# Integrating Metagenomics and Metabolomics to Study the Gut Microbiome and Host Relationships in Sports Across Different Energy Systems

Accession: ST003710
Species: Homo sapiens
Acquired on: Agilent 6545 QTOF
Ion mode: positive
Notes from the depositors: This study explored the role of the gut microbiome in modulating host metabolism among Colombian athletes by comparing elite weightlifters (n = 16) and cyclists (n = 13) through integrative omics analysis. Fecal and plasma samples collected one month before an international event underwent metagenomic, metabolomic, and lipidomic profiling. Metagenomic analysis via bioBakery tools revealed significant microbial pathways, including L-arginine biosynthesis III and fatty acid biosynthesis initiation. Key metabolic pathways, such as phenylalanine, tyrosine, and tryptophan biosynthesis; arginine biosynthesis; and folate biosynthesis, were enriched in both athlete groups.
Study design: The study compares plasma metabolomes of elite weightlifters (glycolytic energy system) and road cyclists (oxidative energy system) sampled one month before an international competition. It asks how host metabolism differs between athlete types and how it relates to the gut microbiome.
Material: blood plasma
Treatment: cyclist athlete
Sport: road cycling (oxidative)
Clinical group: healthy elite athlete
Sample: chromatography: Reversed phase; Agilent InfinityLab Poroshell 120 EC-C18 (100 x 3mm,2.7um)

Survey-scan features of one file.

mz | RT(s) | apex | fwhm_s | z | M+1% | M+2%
1058.293 | 1044 | 3.9e3 | 51 | 2 | 67 | -
924.271 | 1044 | 3.1e3 | 21 | 1 | 81 | 93
532.440 | 1044 | 2.9e3 | 19 | - | - | -
636.466 | 1044 | 2.4e3 | 6 | - | - | -
675.546 | 1044 | 1.9e3 | 6 | - | - | -
1054.298 | 1045 | 6.7e3 | 58 | 1 | 101 | 105
101.060 | 1045 | 5.4e3 | 4 | - | - | -
1037.272 | 1045 | 5.1e3 | 43 | - | - | -
371.317 | 1045 | 5.1e3 | 5 | - | - | -
393.299 | 1045 | 4.7e3 | 4 | - | - | -
111.044 | 1045 | 4.3e3 | 6 | - | - | -
824.648 | 1045 | 3.5e3 | 36 | - | - | -
842.621 | 1045 | 1.9e3 | 14 | - | - | -
728.587 | 1045 | 1.8e3 | 8 | - | - | -
706.586 | 1045 | 1.7e3 | 12 | - | - | -
373.100 | 1046 | 5.4e3 | 37 | - | - | -
907.496 | 1046 | 3.5e3 | 71 | - | - | -
719.540 | 1046 | 2.5e3 | 17 | - | - | -
399.251 | 1046 | 2.1e3 | 23 | - | - | -
796.739 | 1046 | 2.0e3 | 25 | - | - | -
371.138 | 1046 | 1.9e3 | 9 | - | - | -
584.486 | 1046 | 1.9e3 | 4 | - | - | -
601.528 | 1047 | 4.9e3 | 11 | 1 | 35 | -
1094.239 | 1047 | 4.3e3 | 38 | - | - | -
184.086 | 1047 | 2.4e3 | 7 | - | - | -
840.640 | 1047 | 2.4e3 | 11 | - | - | -
968.381 | 1047 | 2.0e3 | 18 | 3 | 91 | -
633.471 | 1047 | 1.9e3 | 5 | - | - | -
801.618 | 1047 | 1.9e3 | 6 | - | - | -
746.571 | 1048 | 8.0e3 | 8 | - | - | -
914.233 | 1048 | 4.8e3 | 33 | 1 | 42 | -
223.064 | 1048 | 4.1e3 | 45 | - | - | -
227.201 | 1048 | 2.5e3 | 7 | - | - | -
984.259 | 1048 | 2.3e3 | 20 | - | - | -
755.543 | 1048 | 2.2e3 | 7 | - | - | -
922.465 | 1048 | 2.0e3 | 26 | - | - | -
446.121 | 1049 | 5.9e3 | 40 | - | - | -
906.492 | 1049 | 5.8e3 | 46 | - | - | -
561.488 | 1049 | 5.5e3 | 21 | 1 | 47 | -
357.068 | 1049 | 3.9e3 | 38 | - | - | -
674.506 | 1049 | 3.4e3 | 9 | - | - | -
949.469 | 1049 | 3.1e3 | 95 | - | - | -
1040.271 | 1049 | 2.9e3 | 42 | - | - | -
740.558 | 1049 | 2.8e3 | 47 | - | - | -
982.265 | 1049 | 2.7e3 | 35 | - | - | -
895.006 | 1049 | 2.3e3 | 18 | 3 | 92 | -
1081.810 | 1049 | 2.3e3 | 12 | - | - | -
628.376 | 1050 | 6.1e3 | 30 | 1 | 46 | -
1059.294 | 1050 | 4.3e3 | 57 | - | - | -
850.785 | 1050 | 2.4e3 | 47 | - | - | -
1097.235 | 1050 | 2.4e3 | 20 | - | - | -
794.723 | 1050 | 2.4e3 | 17 | - | - | -
800.542 | 1050 | 1.7e3 | 10 | - | - | -
299.351 | 1051 | 6.2e3 | 46 | - | - | -
429.089 | 1051 | 6.1e3 | 31 | 1 | 46 | -
447.119 | 1051 | 5.4e3 | 25 | - | - | -
537.395 | 1051 | 3.8e3 | 17 | - | - | -
341.018 | 1051 | 2.4e3 | 17 | - | - | -
682.637 | 1051 | 2.1e3 | 22 | - | - | -
521.420 | 1051 | 1.8e3 | 10 | - | - | -
985.259 | 1051 | 1.6e3 | 7 | - | - | -
156.138 | 1052 | 7.6e3 | 5 | - | - | -
198.186 | 1052 | 7.5e3 | 5 | - | - | -
268.264 | 1052 | 7.4e3 | 5 | - | - | -
184.170 | 1052 | 7.4e3 | 5 | - | - | -
142.123 | 1052 | 7.3e3 | 4 | - | - | -
109.101 | 1052 | 6.4e3 | 7 | - | - | -
170.154 | 1052 | 6.2e3 | 4 | - | - | -
1080.283 | 1052 | 5.3e3 | 31 | - | - | -
100.076 | 1052 | 5.2e3 | 4 | - | - | -
135.117 | 1052 | 5.0e3 | 5 | - | - | -
296.296 | 1052 | 4.8e3 | 5 | - | - | -
121.101 | 1052 | 4.6e3 | 8 | - | - | -
95.086 | 1052 | 4.5e3 | 6 | - | - | -
97.102 | 1052 | 4.4e3 | 7 | - | - | -
1000.790 | 1052 | 4.1e3 | 5 | 1 | 97 | -
149.132 | 1052 | 3.9e3 | 6 | - | - | -
111.117 | 1052 | 3.9e3 | 7 | - | - | -
591.431 | 1052 | 3.3e3 | 24 | - | - | -
265.253 | 1052 | 2.9e3 | 4 | - | - | -
849.775 | 1052 | 2.8e3 | 6 | - | - | -
822.756 | 1052 | 2.7e3 | 63 | - | - | -
447.346 | 1052 | 2.7e3 | 13 | - | - | -
983.262 | 1052 | 2.6e3 | 22 | - | - | -
282.052 | 1052 | 2.4e3 | 30 | - | - | -
107.086 | 1052 | 2.4e3 | 8 | - | - | -
298.380 | 1052 | 2.4e3 | 179 | - | - | -
336.326 | 1052 | 2.0e3 | 11 | - | - | -
790.700 | 1052 | 2.0e3 | 7 | - | - | -
679.432 | 1052 | 1.8e3 | 5 | - | - | -
431.353 | 1053 | 6.6e3 | 7 | - | - | -
888.803 | 1053 | 5.2e3 | 57 | - | - | -
515.415 | 1053 | 4.5e3 | 19 | - | - | -
69.070 | 1053 | 4.4e3 | 8 | - | - | -
599.464 | 1053 | 4.2e3 | 39 | - | - | -
123.117 | 1053 | 3.4e3 | 15 | - | - | -
600.469 | 1053 | 3.3e3 | 43 | - | - | -
915.194 | 1053 | 2.2e3 | 19 | - | - | -
572.439 | 1053 | 2.1e3 | 17 | - | - | -
822.685 | 1053 | 1.8e3 | 10 | - | - | -
